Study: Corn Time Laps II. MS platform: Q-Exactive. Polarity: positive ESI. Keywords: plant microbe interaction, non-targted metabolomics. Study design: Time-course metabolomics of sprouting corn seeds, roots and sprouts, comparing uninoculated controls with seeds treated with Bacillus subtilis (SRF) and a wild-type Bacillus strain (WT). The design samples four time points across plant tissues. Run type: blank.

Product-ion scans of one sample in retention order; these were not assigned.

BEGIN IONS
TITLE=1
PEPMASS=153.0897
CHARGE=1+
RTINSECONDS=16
82.0527 20
83.0604 33
94.0526 77
110.0713 999
111.0794 72
126.0424 111
153.0898 51
END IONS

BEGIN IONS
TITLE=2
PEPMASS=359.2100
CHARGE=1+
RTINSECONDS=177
75.1002 20
138.9474 20
177.0885 999
207.0991 296
293.0231 28
END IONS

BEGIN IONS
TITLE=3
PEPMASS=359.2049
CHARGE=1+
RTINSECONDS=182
83.8673 27
84.9418 22
177.0884 999
195.0702 23
207.0993 336
222.2339 22
355.2683 26
359.2081 35
END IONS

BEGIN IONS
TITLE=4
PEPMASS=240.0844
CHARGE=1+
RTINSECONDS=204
86.0603 29
87.0442 723
158.0814 302
172.0970 999
240.0845 163
END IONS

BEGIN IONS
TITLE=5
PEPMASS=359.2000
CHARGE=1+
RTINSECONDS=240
177.0885 999
207.0996 323
228.0598 23
END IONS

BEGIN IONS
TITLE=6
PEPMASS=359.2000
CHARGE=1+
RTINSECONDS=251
109.1010 23
158.9116 23
177.0885 999
207.0993 366
209.9672 24
283.1497 28
END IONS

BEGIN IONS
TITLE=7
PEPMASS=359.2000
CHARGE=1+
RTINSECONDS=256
153.0751 26
162.1280 29
177.0885 999
207.0989 298
END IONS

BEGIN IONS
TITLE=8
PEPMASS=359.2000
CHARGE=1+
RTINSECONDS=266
83.6258 22
104.4053 27
130.6464 22
177.0885 999
207.0993 401
END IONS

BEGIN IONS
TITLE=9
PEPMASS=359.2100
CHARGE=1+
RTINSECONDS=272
177.0885 999
189.9247 22
207.0995 328
253.1415 30
283.1508 27
359.2092 35
END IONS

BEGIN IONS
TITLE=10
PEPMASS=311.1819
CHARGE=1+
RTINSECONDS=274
83.0493 283
153.0539 61
161.9100 29
173.7981 31
191.1062 53
209.1175 999
237.1121 920
255.1230 142
285.0951 31
293.1734 51
311.1838 71
END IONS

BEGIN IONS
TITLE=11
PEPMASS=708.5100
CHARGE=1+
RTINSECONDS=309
75.0698 48
89.0599 49
135.9096 50
321.1480 59
327.0809 68
383.1419 283
439.2055 558
495.2658 999
551.3278 691
607.3917 616
663.4583 408
END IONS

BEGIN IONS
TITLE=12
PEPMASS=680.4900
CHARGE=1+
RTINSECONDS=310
202.9087 61
383.1404 241
439.2035 597
495.2651 999
551.3295 446
607.3906 474
663.4528 292
END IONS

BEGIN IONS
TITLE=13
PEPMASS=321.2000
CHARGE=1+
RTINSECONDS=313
96.9387 32
123.1172 42
155.1434 29
184.8883 69
237.1964 51
275.1970 114
285.2221 38
303.2317 65
321.2048 999
END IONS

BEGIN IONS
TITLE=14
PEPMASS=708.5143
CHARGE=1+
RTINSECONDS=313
106.1392 25
122.8828 23
154.0233 27
327.0757 84
383.1402 286
389.1164 26
426.2682 28
439.2025 548
495.2657 999
551.3290 514
607.3913 555
663.4536 345
END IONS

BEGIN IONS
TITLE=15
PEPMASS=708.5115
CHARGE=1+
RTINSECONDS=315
201.2497 26
327.0789 102
383.1410 258
439.2040 512
495.2662 999
551.3285 615
607.3914 749
663.4524 417
END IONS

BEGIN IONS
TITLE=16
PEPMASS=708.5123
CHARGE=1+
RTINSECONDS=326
327.0781 107
383.1411 287
439.2038 479
495.2661 999
551.3283 516
607.3919 559
663.4548 445
END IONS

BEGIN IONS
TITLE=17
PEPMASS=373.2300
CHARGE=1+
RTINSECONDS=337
90.9768 631
106.9786 64
310.2810 282
327.2267 999
331.0088 62
350.8041 61
366.0840 70
368.9272 67
373.2347 415
END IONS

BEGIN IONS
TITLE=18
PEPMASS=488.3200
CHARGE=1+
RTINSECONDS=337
91.0543 28
93.0698 25
99.0442 25
109.1017 20
121.0649 59
137.0598 374
147.0442 34
165.0549 287
183.0653 999
201.0767 23
225.0760 56
239.1285 75
243.0864 61
299.1491 63
END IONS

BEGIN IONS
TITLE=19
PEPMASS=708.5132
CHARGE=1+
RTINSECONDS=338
327.0770 104
383.1411 262
439.2037 552
495.2658 999
551.3288 646
607.3921 651
663.4548 506
END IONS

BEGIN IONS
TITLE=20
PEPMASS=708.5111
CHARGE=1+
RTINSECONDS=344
154.8152 46
183.9954 31
221.9973 39
272.7187 39
303.2043 44
317.2226 64
327.0777 162
340.0786 39
345.2166 51
383.1405 326
389.2054 67
439.2035 561
495.2656 999
528.4177 41
551.3281 452
603.5674 36
607.3919 587
663.4556 422
END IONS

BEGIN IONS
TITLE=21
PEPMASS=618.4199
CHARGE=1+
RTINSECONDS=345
175.0747 49
193.0863 397
211.0979 82
221.0810 197
239.0914 999
245.1193 60
257.1019 466
313.1635 340
335.2175 55
365.2262 60
414.9752 58
END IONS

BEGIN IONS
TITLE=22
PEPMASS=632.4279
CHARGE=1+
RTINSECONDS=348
193.0859 48
211.0967 999
244.1321 28
251.0901 29
253.1077 28
266.1369 35
267.0874 21
271.1161 155
293.1722 38
308.1500 38
384.2842 24
460.2658 32
516.3254 23
572.3919 50
607.4377 26
END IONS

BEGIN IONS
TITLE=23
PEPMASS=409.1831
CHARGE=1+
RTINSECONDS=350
89.0420 27
109.1010 20
116.0528 755
172.1154 999
204.0874 241
391.3575 62
END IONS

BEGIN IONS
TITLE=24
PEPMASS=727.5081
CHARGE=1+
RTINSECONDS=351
159.9324 28
214.1597 48
215.1437 39
233.1544 35
242.1547 225
243.1379 146
260.1648 295
261.1487 168
270.1497 36
279.1604 47
288.1317 36
288.1588 224
293.9383 30
306.1693 999
324.1802 898
366.1910 473
END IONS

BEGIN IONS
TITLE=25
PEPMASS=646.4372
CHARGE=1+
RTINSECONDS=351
161.0967 67
189.1281 25
203.1078 37
207.1012 30
216.1389 80
218.1539 23
221.0819 23
225.1123 130
231.1028 25
234.1490 105
239.0913 40
244.1316 27
257.1010 115
262.1447 69
277.1068 23
280.1553 157
285.1333 120
302.1364 37
414.2627 23
474.2850 89
586.4082 138
646.4294 999
END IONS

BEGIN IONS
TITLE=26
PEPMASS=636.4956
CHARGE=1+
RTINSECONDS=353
85.0286 23
87.0440 162
101.1002 24
176.1429 43
205.1704 111
216.1748 38
219.1491 40
244.1692 88
262.1799 218
271.1797 85
289.1902 698
290.1741 117
317.1860 666
335.1962 999
573.6693 30
END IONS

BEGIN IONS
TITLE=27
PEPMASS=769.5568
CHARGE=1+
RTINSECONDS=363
123.8837 27
229.0004 49
242.1536 225
243.1376 160
244.1670 30
260.1636 171
270.1487 144
288.1586 391
289.1426 40
298.1434 66
306.1685 136
316.1539 218
334.1646 785
352.1755 999
408.2359 220
421.2467 33
464.2995 33
END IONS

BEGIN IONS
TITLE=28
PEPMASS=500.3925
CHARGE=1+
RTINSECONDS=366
125.0232 222
167.0340 999
185.0446 175
231.2901 22
241.1075 134
259.1183 22
500.3977 30
END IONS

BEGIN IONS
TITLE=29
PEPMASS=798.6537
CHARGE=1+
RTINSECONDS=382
83.8778 36
91.0540 35
91.9297 34
113.8773 31
226.2831 36
250.2510 58
262.2527 999
445.2337 41
600.5721 160
618.5802 159
771.8817 46
END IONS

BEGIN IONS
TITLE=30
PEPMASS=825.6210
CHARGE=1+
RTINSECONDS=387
149.8968 31
177.1917 31
214.1599 35
237.9343 34
242.1540 140
243.1375 63
252.1383 42
260.1641 222
261.1489 54
270.1484 166
288.1583 282
300.0060 31
306.1695 326
316.1545 165
334.1649 780
352.1760 999
440.7755 42
676.2098 36
END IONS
